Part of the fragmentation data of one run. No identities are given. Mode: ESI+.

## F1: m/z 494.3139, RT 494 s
strong (>30%): 494.3132
weak (<5%): 90.9752 158.9616 309.2787 310.2827

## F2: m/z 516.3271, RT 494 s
strong (>30%): 516.3257
weak (<5%): 128.9545 514.3058

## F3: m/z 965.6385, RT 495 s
strong (>30%): 965.6384
weak (<5%): 158.9635 200.9517 216.9312 226.9519 309.2731 310.2832 326.9026 833.5590 962.6406 963.6131

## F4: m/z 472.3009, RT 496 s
strong (>30%): 472.2996
medium (5-30%): 64.9788 200.9530 309.2807
weak (<5%): 90.9749

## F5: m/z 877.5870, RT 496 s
strong (>30%): 877.5863

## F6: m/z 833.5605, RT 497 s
strong (>30%): 833.5602

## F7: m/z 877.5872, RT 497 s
strong (>30%): 877.5870
weak (<5%): 301.2132 310.2796

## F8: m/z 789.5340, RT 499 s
strong (>30%): 789.5336

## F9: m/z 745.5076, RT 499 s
strong (>30%): 745.5079
weak (<5%): 200.9552

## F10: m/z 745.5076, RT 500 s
strong (>30%): 745.5073
weak (<5%): 200.9520

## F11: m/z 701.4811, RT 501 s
strong (>30%): 701.4816

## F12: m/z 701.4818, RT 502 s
strong (>30%): 701.4821
weak (<5%): 158.9625 226.9516 644.0048 699.4478 699.9273

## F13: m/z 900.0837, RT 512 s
strong (>30%): 900.0829
medium (5-30%): 158.9650 226.9529 307.2625 352.9180
weak (<5%): 90.9769 200.9543 216.9215 420.8930 488.8918

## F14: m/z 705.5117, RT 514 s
strong (>30%): 705.5127
medium (5-30%): 226.9512
weak (<5%): 90.9761 158.9631 190.9240 200.9517 294.9344 362.9213 643.9993 645.0204 671.4257

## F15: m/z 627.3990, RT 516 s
strong (>30%): 624.0377 627.4010
medium (5-30%): 90.9770 158.9632 216.9217 226.9515 625.0401
weak (<5%): 128.9511 542.0050

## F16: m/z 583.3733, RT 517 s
strong (>30%): 583.3741
weak (<5%): 158.9622 184.8889 200.9543 226.9500 311.2972 558.0195

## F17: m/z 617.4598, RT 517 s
strong (>30%): 617.4603
medium (5-30%): 393.9756 415.9695 455.9906 475.9926 477.9890 540.0073 558.0175 583.3732 583.8727 584.3813
weak (<5%): 168.0026 186.9609 216.9216 226.9498 245.9397 267.9407 268.9845 269.9366 274.9359 289.9463 290.9296 311.9474 331.9518 333.9452 351.9606 352.9397 353.9603 373.9657 413.9810 457.9937 478.9745 519.9951 541.0073 615.3750

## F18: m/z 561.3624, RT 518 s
strong (>30%): 561.3619
weak (<5%): 82.9515 158.9594 226.9509 311.2984 559.1334 559.5168

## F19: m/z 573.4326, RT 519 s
strong (>30%): 573.4345
medium (5-30%): 539.3489 539.8509 540.3564
weak (<5%): 200.9538 218.9173 252.8799 571.3554 571.5999

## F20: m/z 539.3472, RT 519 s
strong (>30%): 539.3481
medium (5-30%): 200.9528
weak (<5%): 184.8904 256.2677 282.2777 311.2968 312.3001 336.9276

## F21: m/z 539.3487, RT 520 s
strong (>30%): 539.3478
medium (5-30%): 200.9515 311.2959
weak (<5%): 158.9637 216.9210 226.9488 256.2625 282.2773 312.2954

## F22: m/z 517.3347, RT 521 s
strong (>30%): 517.3350
weak (<5%): 128.9535 311.2933 515.3703

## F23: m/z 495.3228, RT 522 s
strong (>30%): 495.3212
medium (5-30%): 90.9772
weak (<5%): 158.9627 184.8886 226.9491 242.8495 252.8770 311.2944

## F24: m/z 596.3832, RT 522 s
strong (>30%): 596.3820
medium (5-30%): 200.9517
weak (<5%): 258.9101 312.3156

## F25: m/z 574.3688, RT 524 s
strong (>30%): 574.3687
medium (5-30%): 174.9505 200.9514
weak (<5%): 128.9525

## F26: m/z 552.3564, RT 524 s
strong (>30%): 552.3560
medium (5-30%): 550.6295
weak (<5%): 128.9553 133.0864 280.8974 337.3085

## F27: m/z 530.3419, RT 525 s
strong (>30%): 530.3439
medium (5-30%): 200.9521
weak (<5%): 90.9749 128.9553 158.9640 190.9230 216.9223

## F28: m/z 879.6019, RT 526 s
strong (>30%): 879.6039
weak (<5%): 90.9776 158.9649 200.9509 216.9243 226.9518 336.9262 404.9156 420.8888 472.9002

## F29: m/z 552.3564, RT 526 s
strong (>30%): 550.6272 552.3535
medium (5-30%): 80.9475 158.9629 216.9218 280.8949

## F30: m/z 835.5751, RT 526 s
strong (>30%): 835.5756
weak (<5%): 158.9651 200.9514 226.9540 362.9243 833.5588

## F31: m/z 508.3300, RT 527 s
strong (>30%): 508.3296
weak (<5%): 184.8878 311.2963

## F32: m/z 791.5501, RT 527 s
strong (>30%): 791.5499
weak (<5%): 226.9512 789.5369

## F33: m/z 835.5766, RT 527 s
strong (>30%): 835.5768
medium (5-30%): 226.9536 833.5574
weak (<5%): 158.9631 200.9531 362.9289 430.9145 831.5398

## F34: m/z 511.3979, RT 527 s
strong (>30%): 511.3967
medium (5-30%): 508.3296 508.8299
weak (<5%): 158.9649 256.2631 283.2629 509.2517 509.3286

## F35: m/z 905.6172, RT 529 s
strong (>30%): 905.6187
weak (<5%): 90.9764 158.9668 200.9496 226.9515 362.9275 430.9171 882.2177 903.6038

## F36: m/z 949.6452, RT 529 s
strong (>30%): 949.6454
medium (5-30%): 158.9638 200.9516 226.9507 336.9236 404.9138
weak (<5%): 216.9222 472.9064

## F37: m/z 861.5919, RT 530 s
strong (>30%): 861.5926
weak (<5%): 200.9517 226.9515 837.8422

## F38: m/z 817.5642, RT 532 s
strong (>30%): 817.5659
weak (<5%): 158.9620 200.9520 216.9249 226.9517 352.8990 362.9265 793.5023 793.8202 794.1595 794.4984

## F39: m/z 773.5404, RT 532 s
strong (>30%): 773.5396
weak (<5%): 200.9512 226.9507

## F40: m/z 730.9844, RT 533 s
strong (>30%): 730.9879
medium (5-30%): 90.9757 200.9509 226.9543 252.8744 307.2686 320.8720 664.4379 728.4985 729.3768

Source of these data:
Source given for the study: Marine Sediment
MS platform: impact
Material: marine reef sediment
Method: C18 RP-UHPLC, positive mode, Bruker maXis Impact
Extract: 50% methanol
Data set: SEED Sediment Samples Dec 2018
Tags: Marine Sediment, Reef, Soil
Accession: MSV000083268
